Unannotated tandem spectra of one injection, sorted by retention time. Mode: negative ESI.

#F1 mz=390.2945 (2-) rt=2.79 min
58.574	2
59.012	23
60.016	3
69.554	2
79.403	3
106.743	3
107.476	2
132.186	2
149.009	3
149.277	3
166.745	2
208.975	21
209.976	20
267.965	10
282.995	25
283.995	59
284.994	4
299.026	33
300.027	100
301.027	7
302.007	9
318.038	4
374.048	4

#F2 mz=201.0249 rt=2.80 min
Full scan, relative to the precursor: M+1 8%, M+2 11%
59.012	100
157.034	5
159.014	5
201.025	14

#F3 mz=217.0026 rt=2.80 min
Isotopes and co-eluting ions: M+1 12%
59.012	100
132.981	2
159.010	2
174.992	40
202.953	2
217.003	17

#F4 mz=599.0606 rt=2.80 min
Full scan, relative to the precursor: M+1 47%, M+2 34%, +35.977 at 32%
89.041	2
264.771	2
418.960	100
491.001	6

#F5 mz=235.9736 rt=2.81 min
55.659	3
56.771	3
59.012	100
60.016	3
64.877	4
65.978	4
75.384	4
84.313	4
152.477	4
172.495	4

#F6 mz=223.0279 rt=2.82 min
74.989	5
93.000	3
109.940	1
149.008	3
206.997	3
220.259	1
223.028	100

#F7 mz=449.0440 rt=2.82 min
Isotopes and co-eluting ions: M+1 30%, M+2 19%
62.913	10
89.041	25
266.964	13
268.943	94
282.997	10
299.027	24
340.985	24
342.963	98
358.991	59
360.977	8
375.841	9
377.004	38
449.043	100

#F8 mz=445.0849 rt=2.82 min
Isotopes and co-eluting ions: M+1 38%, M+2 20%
89.041	100
266.963	2
282.996	16
339.004	10
355.035	43
357.013	8
445.085	46

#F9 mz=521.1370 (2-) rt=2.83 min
53.702	3
53.932	3
59.012	44
61.422	3
71.373	3
88.225	3
88.451	3
89.041	95
130.933	4
149.008	6
183.682	3
230.986	3
254.227	4
266.964	5
281.015	17
282.995	35
299.026	25
339.004	10
340.983	91
342.963	9
346.500	3
347.758	3
355.036	7
357.015	4
364.659	3
371.066	100
398.970	19
415.001	22
415.165	4
431.033	54
433.008	4
445.085	13
449.044	5
461.115	9
462.112	4
505.054	11

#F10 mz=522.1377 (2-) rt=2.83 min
59.012	57
72.166	4
89.041	100
90.041	7
90.045	8
149.008	4
207.646	5
239.077	4
267.335	4
267.962	4
271.199	5
281.015	9
282.016	17
282.994	21
283.996	21
292.060	4
299.026	12
300.027	20
340.005	9
340.983	44
341.983	88
343.960	7
363.829	4
371.066	34
372.067	91
380.128	4
398.967	6
399.972	12
415.004	6
416.001	28
431.033	14
432.032	40
446.085	12
450.045	11
462.120	12
506.051	14

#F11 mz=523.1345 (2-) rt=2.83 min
59.012	55
65.164	4
82.467	4
89.041	100
90.041	15
91.038	11
113.645	4
117.953	4
149.008	6
166.653	4
281.016	8
282.993	9
283.018	7
283.996	11
284.993	14
299.027	8
300.028	4
301.024	15
340.980	39
341.984	23
342.984	73
344.962	7
371.065	14
372.068	13
373.064	90
400.968	14
415.000	6
416.999	26
431.032	7
432.035	7
433.030	53
447.084	9
451.033	14
463.115	11
474.903	4
507.048	14

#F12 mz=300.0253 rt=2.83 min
77.092	7
101.012	8
117.882	7
149.008	10
150.009	15
208.976	10
209.976	13
221.231	10
267.985	10
283.995	100
300.023	17

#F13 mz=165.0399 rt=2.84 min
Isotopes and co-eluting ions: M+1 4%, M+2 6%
74.989	7
91.021	4
93.000	5
149.008	100
165.040	16

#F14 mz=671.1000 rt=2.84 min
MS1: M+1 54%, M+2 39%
89.042	2
491.000	100

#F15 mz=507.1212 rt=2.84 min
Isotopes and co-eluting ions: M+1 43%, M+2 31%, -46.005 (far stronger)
52.979	4
89.041	64
187.090	5
281.017	22
282.995	9
299.027	12
325.336	6
339.005	8
357.016	6
371.067	100
416.980	11
445.086	11
461.117	14

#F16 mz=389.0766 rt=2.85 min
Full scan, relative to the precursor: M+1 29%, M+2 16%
59.012	9
89.041	2
149.008	3
165.040	3
208.976	32
266.964	10
282.995	63
299.027	100
301.006	8
373.044	4

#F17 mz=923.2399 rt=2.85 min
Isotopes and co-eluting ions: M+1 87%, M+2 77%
89.041	44
281.016	16
282.995	7
299.026	13
339.004	10
355.036	4
371.066	100
389.077	3
445.085	12
461.116	36

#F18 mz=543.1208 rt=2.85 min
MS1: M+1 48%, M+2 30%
62.086	9
89.041	81
110.956	8
281.016	27
339.004	13
371.066	100
487.990	9

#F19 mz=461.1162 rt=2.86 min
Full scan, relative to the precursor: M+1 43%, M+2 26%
89.041	77
223.028	3
264.984	4
281.016	23
282.995	5
339.004	15
355.035	6
357.016	3
371.066	100
445.086	8
461.121	2

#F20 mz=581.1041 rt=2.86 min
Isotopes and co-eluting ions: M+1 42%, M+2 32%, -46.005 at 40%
59.012	22
59.907	8
89.041	30
90.971	8
252.746	10
282.994	27
299.025	40
340.983	62
415.002	21
431.033	33
490.999	100
521.084	62

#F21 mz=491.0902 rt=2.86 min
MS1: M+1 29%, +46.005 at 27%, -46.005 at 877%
59.012	40
116.886	36
128.844	37
237.250	41
342.962	75
358.993	64
372.186	41
377.005	63
442.394	47
445.709	48
449.043	100
491.085	73

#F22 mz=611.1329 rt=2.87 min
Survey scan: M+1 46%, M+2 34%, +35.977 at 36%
89.041	33
282.996	12
337.912	8
340.983	85
398.968	12
415.001	17
431.033	42
463.143	7
505.055	7
521.084	100
585.975	8

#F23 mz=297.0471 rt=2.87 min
70.092	1
74.989	3
85.878	2
89.108	2
149.008	69
223.028	4
264.985	37
281.016	25
282.996	4
297.047	100

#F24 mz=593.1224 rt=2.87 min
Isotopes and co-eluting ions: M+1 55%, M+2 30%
60.055	3
85.992	3
89.041	100
163.061	8
165.944	3
223.028	4
301.348	3
340.984	22
398.969	4
413.023	7
415.003	10
431.034	11
593.122	31

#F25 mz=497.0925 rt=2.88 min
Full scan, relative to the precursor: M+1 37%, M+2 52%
77.079	77
124.013	82
287.298	85
404.028	100

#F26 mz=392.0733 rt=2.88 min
171.934	11
182.876	10
208.976	14
209.976	30
210.973	23
211.973	12
232.063	12
269.130	11
269.962	12
283.995	18
284.993	40
285.991	62
300.029	27
301.025	51
302.026	100
304.003	13

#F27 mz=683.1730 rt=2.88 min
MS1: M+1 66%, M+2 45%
89.041	100
141.837	11
163.061	14
167.993	9
185.020	10
238.234	11
244.814	11
285.922	13
296.178	11
340.982	23
389.280	11
413.019	11
429.462	10
593.123	82
595.321	11
647.031	12

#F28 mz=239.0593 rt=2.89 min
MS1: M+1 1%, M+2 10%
74.989	3
91.021	11
223.028	100

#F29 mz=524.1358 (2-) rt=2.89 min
59.012	69
60.982	6
61.803	5
61.987	58
62.502	6
64.647	6
71.581	5
81.115	6
88.112	7
89.041	100
89.401	6
90.041	19
90.046	11
91.038	13
175.478	7
282.020	7
284.992	16
300.027	8
301.026	10
302.021	8
341.986	25
342.981	35
343.981	61
372.066	26
373.065	36
374.064	96
401.972	8
417.999	24
433.033	17
434.030	57
448.081	16
464.116	13

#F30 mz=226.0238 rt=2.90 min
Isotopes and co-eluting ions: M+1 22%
64.215	3
94.627	4
111.400	3
150.009	6
159.416	3
164.329	3
226.026	100

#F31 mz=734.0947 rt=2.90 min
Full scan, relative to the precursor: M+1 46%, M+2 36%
61.987	100
72.953	8
148.905	9
316.087	9
430.901	9
464.479	10

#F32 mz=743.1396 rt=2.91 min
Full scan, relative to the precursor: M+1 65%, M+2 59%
67.951	6
89.041	67
340.983	7
491.000	100
501.701	8
528.939	9
563.039	20
565.024	11
590.868	7
653.092	40

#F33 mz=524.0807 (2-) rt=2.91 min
58.811	6
59.012	60
61.987	45
69.224	6
70.947	7
89.041	95
90.041	12
90.046	10
91.038	16
91.394	8
161.896	7
241.077	8
243.876	9
258.261	8
276.248	7
283.014	8
284.993	17
300.027	8
301.024	12
302.025	11
341.984	25
342.981	50
343.981	56
372.067	24
373.065	36
374.064	79
401.972	10
403.051	7
417.006	10
417.999	18
433.031	15
434.031	46
448.080	13
464.114	19
508.044	8
524.082	100

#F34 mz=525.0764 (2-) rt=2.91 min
51.587	13
51.960	15
56.298	15
59.012	87
60.967	15
61.987	54
64.113	16
75.467	20
85.072	16
85.891	18
88.124	19
89.041	83
91.038	43
135.471	17
152.490	20
153.463	19
190.323	18
197.024	19
272.932	19
283.016	23
284.991	24
336.396	20
342.979	64
344.979	59
370.002	19
373.064	51
375.064	59
435.026	43
525.078	100

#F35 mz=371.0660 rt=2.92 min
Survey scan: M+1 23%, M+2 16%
89.041	100
149.009	5
223.027	12
264.985	5
281.016	23
282.995	6
339.003	14
371.066	19

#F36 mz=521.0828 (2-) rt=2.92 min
56.646	2
59.012	42
85.076	3
89.041	84
142.875	3
149.008	3
166.859	3
208.978	3
266.965	5
281.017	17
282.995	28
299.026	17
339.004	8
340.983	100
342.961	6
343.734	3
355.032	4
369.835	3
371.066	98
388.741	3
389.074	4
398.969	14
415.001	19
431.032	46
445.084	6
449.041	5
461.116	11
505.052	11
521.083	66
523.501	3

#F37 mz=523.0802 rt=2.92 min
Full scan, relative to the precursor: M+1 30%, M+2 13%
59.012	53
89.041	100
90.041	6
90.045	5
91.038	10
129.004	4
160.092	4
281.015	6
282.016	6
282.992	6
283.019	8
284.993	17
299.027	5
301.025	15
314.945	4
340.981	35
341.983	28
342.981	87
344.959	5
348.824	4
371.065	15
372.067	13
373.064	90
398.970	5
400.968	21
417.000	28
418.977	5
431.037	5
432.031	10
433.032	55
447.083	9
451.041	7
463.114	16
485.769	4
507.049	12
523.081	99

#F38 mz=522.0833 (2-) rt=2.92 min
55.702	3
59.012	55
89.041	100
90.041	10
112.793	4
117.359	4
149.009	7
157.286	4
159.817	3
177.507	4
179.975	4
235.006	5
281.016	9
282.016	18
282.994	22
283.996	19
299.027	12
300.027	10
340.004	9
340.983	45
341.983	96
342.964	8
343.964	9
356.038	5
371.065	28
372.066	91
399.970	19
415.002	7
416.000	30
431.033	10
432.033	53
446.084	10
450.045	6
462.116	18
506.057	9
522.083	96

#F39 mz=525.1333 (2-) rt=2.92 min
59.012	79
61.555	17
61.987	58
72.954	17
74.033	17
74.518	23
89.041	100
91.038	24
133.292	18
133.956	19
137.879	20
158.741	22
194.560	19
342.982	68
344.979	66
351.140	25
373.063	45
374.059	28
375.064	51
435.025	51
493.077	20
500.234	24

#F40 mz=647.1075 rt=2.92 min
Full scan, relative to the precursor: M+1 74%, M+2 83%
89.041	19
117.072	18
223.124	20
234.854	16
282.298	16
340.984	34
350.026	17
400.410	17
415.001	18
521.084	100
638.718	17

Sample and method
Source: Homo sapiens
MS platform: Thermo Scientific Q Exactive Orbitrap
Time: 1 month after transplantation
Material: cerebrospinal fluid
Clinical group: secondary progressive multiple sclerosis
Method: lipidomics negative mode
Treatment: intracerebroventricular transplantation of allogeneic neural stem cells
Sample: time group: FU1
Data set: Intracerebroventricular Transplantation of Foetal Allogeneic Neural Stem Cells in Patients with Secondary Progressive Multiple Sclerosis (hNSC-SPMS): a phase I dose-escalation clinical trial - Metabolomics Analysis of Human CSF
